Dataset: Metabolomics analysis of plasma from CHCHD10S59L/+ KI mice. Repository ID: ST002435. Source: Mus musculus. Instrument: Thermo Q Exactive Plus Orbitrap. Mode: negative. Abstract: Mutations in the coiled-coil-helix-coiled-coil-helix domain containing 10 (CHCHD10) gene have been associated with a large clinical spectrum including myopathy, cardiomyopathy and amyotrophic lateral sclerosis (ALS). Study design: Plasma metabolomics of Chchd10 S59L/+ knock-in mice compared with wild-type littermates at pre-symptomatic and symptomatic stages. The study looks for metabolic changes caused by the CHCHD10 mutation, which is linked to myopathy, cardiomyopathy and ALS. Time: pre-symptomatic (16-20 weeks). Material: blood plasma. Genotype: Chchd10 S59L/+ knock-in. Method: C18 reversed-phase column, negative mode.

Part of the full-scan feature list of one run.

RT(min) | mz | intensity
14.05 | 572.244 | 2.2e5
14.06 | 485.397 | 3.9e5
14.06 | 732.408 | 3.7e5
14.06 | 690.400 | 3.3e5
14.06 | 652.264 | 3.3e5
14.06 | 584.277 | 5.8e5
14.06 | 654.203 | 2.2e5
14.07 | 271.228 | 4.0e5
14.07 | 299.260 | 2.6e5
14.07 | 668.219 | 1.7e5
14.10 | 370.146 | 2.9e5
14.11 | 114.933 | 8.0e5
14.11 | 341.143 | 7.6e5
14.11 | 592.363 | 3.1e5
14.11 | 115.932 | 2.5e5
14.12 | 285.207 | 5.0e5
14.12 | 241.217 | 2.7e5
14.14 | 299.223 | 2.9e5
14.14 | 313.239 | 3.6e5
14.14 | 794.446 | 2.3e5
14.15 | 531.196 | 2.7e5
14.15 | 463.209 | 6.4e5
14.15 | 427.159 | 3.2e5
14.15 | 457.192 | 2.4e5
14.16 | 726.458 | 1.1e6
14.16 | 114.933 | 7.5e5
14.16 | 694.431 | 5.2e5
14.16 | 455.302 | 2.6e5
14.16 | 527.355 | 2.3e5
14.16 | 353.249 | 2.2e5
14.17 | 480.310 | 3.9e5
14.17 | 501.179 | 2.1e5
14.17 | 706.430 | 1.8e5
14.17 | 404.161 | 1.7e5
14.18 | 433.191 | 3.3e5
14.18 | 439.209 | 7.0e5
14.18 | 403.159 | 3.8e5
14.18 | 507.196 | 2.7e5
14.19 | 100.932 | 2.6e5
14.20 | 299.260 | 6.4e5
